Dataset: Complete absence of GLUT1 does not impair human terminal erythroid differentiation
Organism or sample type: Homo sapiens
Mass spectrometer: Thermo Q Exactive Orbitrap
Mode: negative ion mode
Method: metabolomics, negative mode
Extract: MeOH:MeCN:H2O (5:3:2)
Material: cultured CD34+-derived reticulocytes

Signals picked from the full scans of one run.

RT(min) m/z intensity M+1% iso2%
2.18 243.196 2.5e4 - -
2.18 250.144 2.1e4 - -
2.18 319.227 1.8e4 - -
2.18 417.268 1.2e4 - -
2.18 778.560 1.0e4 - -
2.18 327.254 9.5e3 - -
2.18 343.230 8.3e3 - -
2.18 472.258 8.2e3 - -
2.18 152.885 7.1e3 - -
2.18 339.254 6.7e3 - -
2.18 199.097 6.3e3 - -
2.18 136.862 5.9e3 - -
2.18 613.559 5.1e3 - -
2.18 539.338 2.8e4 47 -
2.18 249.149 1.6e4 - -
2.18 342.176 1.3e4 - -
2.18 723.980 8.8e3 - -
2.18 653.358 6.3e3 - -
2.18 427.182 5.6e3 - -
2.18 600.203 5.3e3 - -
2.18 201.076 5.2e3 - -
2.19 221.154 5.5e4 - -
2.20 669.401 6.4e4 35 -
2.20 417.304 6.7e3 - -
2.20 462.116 6.1e3 - -
2.20 536.407 6.0e3 - -
2.20 88.002 5.8e3 - -
2.20 433.262 5.7e3 - -
2.20 90.026 5.5e3 - -
2.20 423.112 4.1e4 - -
2.20 343.170 3.1e4 23 -
2.20 291.196 2.0e4 - -
2.20 405.304 1.7e4 - -
2.20 390.276 1.7e4 - -
2.20 638.336 1.5e4 - -
2.20 507.311 1.5e4 - -
2.20 619.348 1.3e4 - -
2.20 273.134 9.7e3 - -
2.20 242.176 7.0e3 - -
2.20 122.031 6.8e3 - -
2.20 173.081 6.8e3 - -
2.20 215.092 6.6e3 - -
2.20 85.028 6.3e3 - -
2.20 166.013 5.3e3 - -
2.21 391.288 5.8e4 - -
2.21 597.343 3.1e4 - -
2.21 291.160 2.7e4 - -
2.21 413.166 1.7e4 - -
2.21 355.249 1.2e4 - -
2.21 198.063 1.1e4 - -
2.21 123.901 9.5e3 - -
2.21 261.150 9.0e3 - -
2.21 611.401 8.1e3 - -
2.21 585.528 6.4e3 - -
2.21 525.310 6.2e3 - -
2.22 211.133 1.7e4 - -
2.22 299.259 1.1e4 - -
2.22 173.044 9.2e3 - -
2.22 173.117 6.6e3 - -
2.22 161.934 5.6e3 - -
2.23 247.170 6.5e4 - -
2.23 263.165 4.2e4 - -
2.23 197.154 3.1e4 - -
2.23 293.212 1.8e4 - -
2.23 611.329 1.2e4 - -
2.24 73.010 4.7e4 - -
2.24 455.268 3.6e4 - -
2.24 788.520 3.1e4 60 -
2.24 833.517 2.6e4 - -
2.24 133.985 2.2e4 - -
2.24 147.029 2.2e4 - -
2.24 379.216 2.0e4 - -
2.24 521.219 1.1e4 - -
2.24 285.207 1.1e4 - -
2.24 157.049 1.0e4 - -
2.24 340.239 9.6e3 - -
2.24 211.045 6.5e4 - -
2.24 403.288 5.1e4 - -
2.24 821.533 4.1e4 46 -
2.24 118.961 3.7e4 - -
2.24 526.293 2.6e4 - -
2.24 847.548 2.2e4 - -
2.24 405.286 1.7e4 - -
2.24 289.165 1.3e4 - -
2.24 281.212 1.1e4 - -
2.24 150.988 1.1e4 - -
2.24 820.561 1.0e4 - -
2.24 528.254 1.0e4 - -
2.24 135.044 1.0e4 - -
2.24 745.138 1.0e4 - -
2.25 557.348 5.1e4 - -
2.25 367.214 3.3e4 - -
2.25 593.325 3.3e4 - -
2.25 357.246 2.6e4 - -
2.25 169.065 1.3e4 - -
2.25 392.320 1.0e4 - -
2.25 620.344 4.7e4 - -
2.25 283.228 3.4e4 - -
2.25 469.283 2.1e4 - -
2.25 509.327 1.9e4 - -
2.25 249.186 1.6e4 - -
2.25 161.099 1.5e4 - -
2.25 527.253 1.4e4 - -
2.25 285.243 1.2e4 - -
2.25 415.318 1.2e4 - -
2.25 378.275 8.7e3 - -
2.26 585.343 4.0e4 35 -
2.26 343.267 3.3e4 27 -
2.26 669.401 2.6e4 - -
2.26 427.218 1.5e4 - -
2.26 816.576 8.8e3 - -
2.27 507.190 4.0e4 32 -
2.27 528.272 2.9e4 - -
2.27 771.518 2.7e4 47 -
2.27 405.122 1.7e4 - -
2.27 327.254 1.7e4 - -
2.27 798.536 1.2e4 - -
2.28 353.198 6.4e4 - -
2.28 555.332 4.8e4 29 -
2.28 687.411 4.6e4 57 -
2.28 671.417 4.5e4 54 -
2.28 451.290 4.4e4 - -
2.28 272.231 3.8e4 - -
2.28 769.502 3.7e4 46 -
2.28 276.160 3.2e4 - -
2.28 363.184 2.6e4 - -
2.28 723.388 2.1e4 - -
2.28 381.195 2.1e4 - -
2.28 750.406 2.0e4 - -
2.28 345.283 1.5e4 - -
2.28 619.482 1.4e4 - -
2.28 311.259 1.4e4 - -
2.28 839.435 1.4e4 - -
2.28 387.293 1.4e4 - -
2.28 859.533 1.4e4 73 -
2.28 167.019 1.3e4 - -
2.28 465.337 1.3e4 - -
2.28 561.379 1.3e4 - -
2.28 809.517 1.2e4 - -
2.28 325.256 1.0e4 - -
2.28 865.579 9.2e3 - -
2.28 611.402 8.4e3 - -
2.28 911.456 7.0e3 - -
2.28 183.102 6.8e3 - -
2.28 848.551 6.4e3 - -
2.28 467.232 4.8e4 34 -
2.28 298.046 3.3e4 - -
2.28 773.484 2.7e4 - -
2.28 241.038 2.3e4 - -
2.28 591.390 1.7e4 - -
2.28 814.543 1.5e4 - -
2.28 392.291 1.2e4 - -
2.28 267.196 1.1e4 - -
2.28 117.054 8.2e3 - -
2.28 433.262 7.7e3 - -
2.29 295.227 4.5e4 - -
2.29 234.149 3.2e4 - -
2.29 299.044 2.7e4 - -
2.29 475.390 1.2e4 - -
2.29 788.547 1.1e4 - -
2.29 481.302 1.1e4 - -
2.29 573.090 9.0e3 - -
2.29 715.609 8.6e3 - -
2.29 340.203 7.1e3 - -
2.29 780.518 5.9e3 - -
2.30 450.296 5.8e4 - -
2.30 475.321 3.8e4 - -
2.30 412.171 3.7e4 - -
2.30 211.169 1.8e4 - -
2.30 723.980 1.8e4 - -
2.30 404.291 1.4e4 - -
2.30 165.018 1.4e4 - -
2.30 265.181 1.3e4 - -
2.30 315.254 1.3e4 - -
2.30 309.173 1.2e4 - -
2.30 169.086 1.2e4 - -
2.30 85.028 8.6e3 - -
2.30 166.013 8.1e3 - -
2.30 417.268 7.6e3 - -
2.30 239.128 6.6e3 - -
2.30 587.359 2.4e4 - -
2.30 264.160 2.0e4 - -
2.30 797.533 1.7e4 - -
2.30 795.517 1.7e4 66 -
2.30 873.564 7.8e3 - -
2.30 193.086 7.6e3 - -
2.30 214.858 6.9e3 - -
2.31 755.437 2.8e4 - -
2.31 295.155 2.2e4 - -
2.31 838.433 1.9e4 - -
2.31 456.270 1.3e4 - -
2.31 677.448 8.7e3 - -
2.31 759.566 8.4e3 - -
2.31 862.559 6.8e3 - -
2.32 602.333 5.5e4 - -
2.32 575.314 3.9e4 - -
2.32 762.566 7.9e3 - -
2.32 213.055 5.9e3 - -
2.32 764.578 5.3e3 - -
2.32 301.166 3.2e4 - -
2.32 505.375 2.8e4 - -
2.32 509.260 1.2e4 - -
2.32 392.319 9.6e3 - -
2.32 705.980 8.6e3 - -
2.33 347.171 3.0e4 - -
2.33 507.311 2.6e4 - -
2.33 824.546 1.6e4 - -
2.33 447.063 1.3e4 - -
2.33 525.310 9.2e3 - -
2.33 549.382 5.5e3 - -
2.34 669.401 5.6e4 34 -
2.34 145.049 2.1e4 - -
2.34 732.396 1.4e4 - -
2.34 101.059 7.7e3 - -
2.34 368.218 6.4e3 - -
2.34 663.487 8.4e3 - -
2.35 687.411 6.2e4 36 -
2.35 235.133 6.3e3 - -
2.35 93.000 4.9e3 - -
2.36 723.388 1.6e4 - -
2.36 275.201 1.4e4 - -
2.36 521.326 1.8e4 - -
2.36 341.270 1.2e4 - -
2.36 369.300 6.7e3 - -
2.37 671.416 5.2e4 34 -
2.37 911.565 2.2e4 - -
2.37 431.217 1.7e4 - -
2.37 361.278 1.3e4 - -
2.37 201.076 8.0e3 - -
2.37 241.108 7.9e3 - -
2.37 88.039 7.5e3 - -
2.37 73.028 5.3e3 - -
2.38 823.548 1.6e4 - -
2.38 136.897 1.6e4 - -
2.38 367.224 7.6e3 - -
2.38 279.233 6.6e3 - -
2.38 273.134 4.9e3 - -
2.38 575.174 5.6e4 44 -
2.38 515.153 2.1e4 - -
2.39 763.418 2.4e4 - -
2.39 602.333 1.6e4 - -
2.39 133.990 1.2e4 - -
2.39 122.974 1.0e4 - -
2.39 733.550 7.9e3 - -
2.39 243.053 5.2e4 - -
2.39 501.086 3.8e4 - -
2.39 74.988 2.6e4 - -
2.39 835.533 2.2e4 - -
2.39 211.045 1.8e4 - -
2.39 597.368 1.5e4 - -
2.39 912.568 1.5e4 - -
2.39 472.258 9.9e3 - -
2.39 93.017 9.5e3 - -
2.39 409.253 8.7e3 - -
2.39 833.609 8.5e3 - -
2.39 462.117 8.5e3 - -
2.40 227.021 3.7e4 - -
2.40 285.065 2.8e4 - -
2.40 301.217 2.0e4 - -
2.40 524.111 1.7e4 - -
2.40 839.435 1.5e4 - -
2.40 135.049 9.5e3 - -
2.40 379.215 9.1e3 - -
2.40 100.966 6.8e3 - -
2.41 455.276 1.6e4 - -
2.41 431.212 1.1e4 - -
2.41 219.102 6.2e3 - -
2.41 339.326 5.1e4 19 -
2.41 377.273 3.6e4 - -
2.41 775.547 3.6e4 39 -
2.41 850.560 2.5e4 51 -
2.41 195.044 1.6e4 - -
2.41 581.358 1.3e4 - -
2.41 672.957 1.2e4 - -
2.41 778.560 1.2e4 61 -
2.41 423.271 1.2e4 - -
2.41 801.503 1.0e4 - -
2.41 612.331 7.1e3 - -
2.41 153.091 6.4e3 - -
2.42 403.324 6.6e4 30 -
2.42 329.288 5.5e4 - -
2.42 443.353 2.5e4 - -
2.42 473.219 2.1e4 - -
2.42 773.532 2.0e4 - -
2.42 311.259 1.5e4 - -
2.42 786.530 1.4e4 - -
2.42 452.293 1.4e4 - -
2.42 122.023 1.3e4 - -
2.42 397.332 1.2e4 - -
2.42 671.948 1.1e4 - -
2.42 643.576 1.1e4 - -
2.42 535.351 1.0e4 - -
2.42 215.128 9.6e3 - -
2.42 761.579 9.5e3 - -
2.42 295.227 8.9e3 - -
2.42 289.087 8.0e3 - -
2.42 137.985 7.4e3 - -
2.43 339.290 3.3e4 - -
2.43 593.392 1.1e4 - -
2.43 187.096 5.4e4 - -
2.43 539.339 2.7e4 37 -
2.43 745.502 2.6e4 42 -
2.43 543.480 1.6e4 - -
2.43 285.243 1.2e4 - -
2.43 392.291 8.6e3 - -
2.43 72.991 6.4e3 - -
2.44 771.518 4.6e4 53 -
2.44 755.346 3.3e4 - -
2.44 838.432 2.2e4 - -
2.44 861.549 1.9e4 - -
2.44 199.133 1.9e4 - -
2.44 862.554 1.7e4 - -
2.44 136.897 1.4e4 - -
2.44 602.333 1.3e4 - -
2.44 864.448 1.2e4 - -
2.44 371.066 9.6e3 - -
2.44 514.239 8.4e3 - -
2.44 221.081 6.8e3 - -
2.45 431.318 6.9e3 - -
2.45 117.054 6.4e3 - -
2.45 366.345 1.7e4 - -
2.46 277.217 5.6e4 - -
2.46 173.081 4.4e4 - -
2.46 619.385 1.5e4 - -
2.47 251.201 1.5e4 - -
2.47 715.610 7.2e3 - -
2.47 347.259 4.7e4 - -
2.47 671.416 2.0e4 - -
2.47 185.060 1.9e4 - -
2.47 481.332 1.7e4 - -
2.47 113.059 6.4e3 - -
2.47 211.126 4.5e3 - -
2.48 797.532 2.1e4 - -
2.48 536.504 8.4e3 - -
2.48 433.263 8.2e3 - -
2.48 474.222 7.6e3 - -
2.48 598.370 6.6e3 - -
2.48 237.097 6.3e3 - -
2.48 831.675 6.1e3 - -
2.48 500.278 5.7e3 - -
2.49 640.351 3.2e4 - -
2.49 572.481 3.0e4 - -
2.49 465.307 1.5e4 - -
2.49 255.196 7.2e3 - -
2.49 613.333 5.3e4 - -
2.49 596.526 3.3e4 - -
2.49 615.331 1.9e4 - -
2.49 378.303 1.3e4 - -
2.49 742.530 9.6e3 - -
2.49 663.487 8.7e3 - -
2.49 145.086 6.4e3 - -
2.49 298.156 5.9e3 - -
2.49 163.039 5.8e3 - -
2.49 238.094 5.2e3 - -
2.50 171.065 8.0e3 - -
2.50 600.503 7.1e3 - -
2.50 793.557 6.5e3 - -
2.51 250.144 4.4e4 - -
2.51 553.353 3.2e4 31 -
2.52 687.411 1.7e4 - -
2.52 311.259 6.7e3 - -
2.52 392.308 3.8e4 - -
2.52 556.304 2.9e4 34 -
2.52 599.500 2.1e4 - -
2.52 913.580 1.9e4 - -
2.52 452.278 1.6e4 - -
2.52 571.512 1.5e4 - -
2.52 788.545 1.4e4 - -
2.52 573.484 1.2e4 - -
2.52 161.934 1.2e4 - -
2.52 135.044 1.2e4 - -
2.52 574.477 1.1e4 - -
2.52 845.609 9.1e3 - -
2.52 239.128 8.3e3 - -
2.52 584.516 7.5e3 - -
2.52 796.513 7.2e3 - -
2.52 313.165 7.0e3 - -
2.52 93.000 6.2e3 - -
2.52 735.522 6.0e3 - -
2.52 109.039 5.7e3 - -
2.52 227.165 5.4e3 - -
2.52 127.075 5.1e3 - -
2.52 136.039 5.0e3 - -
2.52 97.064 4.8e3 - -
2.53 464.277 3.1e4 - -
2.53 911.457 1.2e4 - -
2.53 689.495 9.4e3 - -
2.53 313.238 9.3e3 - -
2.53 790.596 8.8e3 - -
2.53 285.243 7.8e3 - -
2.53 90.026 7.7e3 - -
2.53 273.134 7.1e3 - -
2.53 145.049 7.0e3 - -
2.53 487.418 5.6e3 - -
2.54 378.275 6.9e3 - -
2.54 117.054 6.7e3 - -
2.54 72.991 6.3e3 - -
2.54 298.246 1.9e4 - -
2.54 819.595 1.8e4 - -
2.54 597.529 1.2e4 - -
